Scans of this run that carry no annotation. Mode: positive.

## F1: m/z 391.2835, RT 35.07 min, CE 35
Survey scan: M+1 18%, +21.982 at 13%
peak_mz: [149.010, 150.013, 168.072, 260.832, 280.335, 346.228, 347.085, 350.897, 374.169, 375.331]
I: [1.00, 0.79, 0.24, 0.17, 0.13, 0.26, 0.37, 0.17, 0.20, 0.08]

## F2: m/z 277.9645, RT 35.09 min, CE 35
peak_mz: [148.938, 206.982, 215.140, 235.120, 236.196, 237.015, 255.000, 259.031, 259.934, 261.965]
I: [0.04, 0.04, 0.05, 1.00, 0.16, 0.77, 0.05, 0.06, 0.20, 0.04]

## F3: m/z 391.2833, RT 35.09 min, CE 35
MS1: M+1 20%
peak_mz: [149.034, 150.045, 166.891, 279.002, 280.151, 300.040, 350.891, 373.929, 375.209, 382.942]
I: [1.00, 0.43, 0.27, 0.18, 0.16, 0.10, 0.30, 0.21, 0.15, 0.10]

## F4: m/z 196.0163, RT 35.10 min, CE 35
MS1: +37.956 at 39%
peak_mz: [88.976, 138.086, 139.048, 151.138, 151.974, 154.853, 167.124, 172.846, 177.024, 178.020]
I: [0.06, 0.99, 0.20, 0.03, 0.07, 1.00, 0.04, 0.04, 0.04, 0.06]

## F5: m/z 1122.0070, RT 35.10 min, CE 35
peak_mz: [571.885, 666.272, 758.129, 778.249, 790.529, 878.186, 879.053, 890.124, 990.181, 991.125]
I: [0.03, 0.04, 0.04, 0.16, 0.05, 0.41, 0.08, 0.12, 1.00, 0.13]

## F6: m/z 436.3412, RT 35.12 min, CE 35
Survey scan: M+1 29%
peak_mz: [148.930, 259.981, 260.761, 279.199, 390.438, 391.098, 394.993, 417.916, 419.070]
I: [0.02, 0.03, 0.03, 0.02, 0.15, 1.00, 0.03, 0.08, 0.07]

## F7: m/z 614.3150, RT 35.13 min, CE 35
peak_mz: [444.722, 475.414, 518.310, 565.671, 570.192, 577.944, 588.718, 595.496, 596.435, 608.457]
I: [0.25, 0.27, 0.13, 1.00, 0.21, 0.10, 0.48, 0.93, 0.29, 0.44]

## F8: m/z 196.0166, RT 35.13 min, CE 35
peak_mz: [133.025, 138.007, 139.079, 151.184, 151.981, 154.964, 160.797, 162.932, 168.193, 178.151]
I: [0.03, 1.00, 0.16, 0.05, 0.03, 0.77, 0.03, 0.03, 0.03, 0.15]

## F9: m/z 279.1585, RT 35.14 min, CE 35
peak_mz: [148.928, 167.046, 201.049, 204.932, 235.200, 237.782, 260.970, 266.769]
I: [0.38, 0.43, 0.04, 1.00, 0.04, 0.15, 0.14, 0.04]

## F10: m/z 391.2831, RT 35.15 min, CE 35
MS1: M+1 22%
peak_mz: [149.047, 150.087, 167.063, 279.079, 280.145, 311.281, 368.702, 373.745, 374.915, 386.798]
I: [1.00, 0.33, 0.10, 0.20, 0.15, 0.12, 0.11, 0.11, 0.09, 0.10]

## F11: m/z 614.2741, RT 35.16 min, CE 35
peak_mz: [468.340, 530.528, 548.610, 567.904, 569.115, 572.378, 573.349, 595.503, 596.169, 597.606]
I: [0.22, 0.26, 0.55, 0.29, 0.16, 1.00, 0.39, 0.23, 0.27, 0.69]

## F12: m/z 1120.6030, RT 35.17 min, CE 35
peak_mz: [646.056, 666.489, 879.413, 890.166, 970.427, 990.204, 1010.632, 1102.031, 1102.871]
I: [0.79, 0.73, 0.50, 0.45, 0.89, 1.00, 0.48, 0.49, 0.40]

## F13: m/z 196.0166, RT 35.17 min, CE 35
peak_mz: [110.054, 132.973, 138.008, 139.120, 151.134, 151.982, 154.892, 168.027, 177.990, 184.088]
I: [0.02, 0.04, 1.00, 0.08, 0.04, 0.07, 0.73, 0.03, 0.05, 0.02]

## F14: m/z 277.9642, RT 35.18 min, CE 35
peak_mz: [161.089, 177.029, 200.889, 231.018, 235.268, 236.879, 249.193, 254.832, 259.162, 260.018]
I: [0.03, 0.02, 0.03, 0.03, 0.79, 1.00, 0.04, 0.06, 0.10, 0.17]

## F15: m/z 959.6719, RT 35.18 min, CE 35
peak_mz: [871.114, 889.080, 900.828, 901.537, 920.920, 928.107, 932.624, 940.952, 941.749, 956.248]
I: [0.62, 0.24, 0.39, 0.76, 0.25, 0.37, 0.22, 0.29, 1.00, 0.86]

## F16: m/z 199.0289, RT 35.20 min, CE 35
peak_mz: [80.940, 83.078, 92.970, 94.991, 96.941, 107.043, 111.081, 121.044, 158.001, 181.104]
I: [0.12, 0.18, 0.07, 0.11, 0.19, 0.10, 0.13, 0.08, 1.00, 0.05]

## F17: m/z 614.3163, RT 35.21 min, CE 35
peak_mz: [342.060, 374.148, 421.357, 470.311, 560.568, 567.913, 591.817, 596.009, 596.625, 597.354]
I: [0.22, 0.42, 0.14, 0.18, 0.51, 0.72, 0.18, 1.00, 0.23, 0.24]

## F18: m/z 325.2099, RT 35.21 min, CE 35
peak_mz: [213.125, 268.183, 269.257, 283.803, 306.958]
I: [0.02, 0.50, 1.00, 0.02, 0.03]

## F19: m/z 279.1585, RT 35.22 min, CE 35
peak_mz: [148.995, 166.931, 204.968, 219.054, 236.922, 237.936, 251.270, 261.140]
I: [0.42, 0.33, 1.00, 0.02, 0.04, 0.14, 0.08, 0.26]

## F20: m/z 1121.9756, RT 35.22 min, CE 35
peak_mz: [746.183, 766.186, 778.121, 779.048, 858.017, 878.276, 890.009, 891.191, 990.125, 990.776]
I: [0.06, 0.06, 0.20, 0.06, 0.10, 0.30, 0.42, 0.05, 1.00, 0.08]

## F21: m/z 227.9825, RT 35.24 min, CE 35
peak_mz: [186.961, 210.140]
I: [1.00, 0.02]

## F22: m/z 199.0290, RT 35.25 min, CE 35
peak_mz: [68.977, 81.030, 82.984, 95.070, 96.977, 107.024, 111.091, 114.032, 121.119, 157.859]
I: [0.11, 0.12, 0.26, 0.11, 0.18, 0.14, 0.13, 0.10, 0.14, 1.00]

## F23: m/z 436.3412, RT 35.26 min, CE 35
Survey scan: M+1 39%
peak_mz: [390.970, 391.790, 417.789, 418.747, 419.658, 424.280, 427.503]
I: [1.00, 0.06, 0.02, 0.02, 0.02, 0.04, 0.07]

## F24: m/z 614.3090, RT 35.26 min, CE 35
peak_mz: [383.417, 421.221, 556.867, 567.512, 569.850, 584.962, 589.792, 591.542, 596.286, 605.073]
I: [0.30, 0.42, 0.26, 1.00, 0.25, 0.30, 0.34, 0.25, 0.60, 0.88]

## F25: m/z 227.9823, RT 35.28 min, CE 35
peak_mz: [186.928]
I: [1.00]

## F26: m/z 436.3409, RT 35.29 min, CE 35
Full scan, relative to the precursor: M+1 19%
peak_mz: [148.882, 226.932, 279.149, 391.181, 395.128, 415.010, 418.215, 418.978]
I: [0.02, 0.04, 0.04, 1.00, 0.07, 0.02, 0.05, 0.05]

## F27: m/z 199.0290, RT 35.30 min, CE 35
peak_mz: [69.034, 81.049, 83.042, 93.036, 95.000, 96.909, 107.024, 111.058, 121.064, 157.879]
I: [0.09, 0.09, 0.19, 0.08, 0.10, 0.22, 0.08, 0.11, 0.07, 1.00]

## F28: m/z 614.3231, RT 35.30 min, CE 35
peak_mz: [534.363, 557.040, 568.046, 572.732, 576.726, 581.753, 587.492, 596.813, 597.745, 604.135]
I: [0.35, 0.28, 0.42, 0.61, 0.40, 1.00, 0.26, 0.25, 0.31, 0.23]

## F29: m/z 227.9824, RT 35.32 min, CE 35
peak_mz: [186.876, 191.228]
I: [1.00, 0.03]

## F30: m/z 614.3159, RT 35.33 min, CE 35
peak_mz: [494.930, 518.168, 568.066, 574.275, 578.046, 579.148, 590.604, 595.850, 597.340, 605.927]
I: [0.35, 0.36, 0.91, 0.36, 1.00, 0.53, 0.63, 0.93, 0.49, 0.41]

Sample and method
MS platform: LTQ-FT (Thermo Fisher Scientific)
This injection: a blank or control run
Data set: LC-MS analysis of parsley
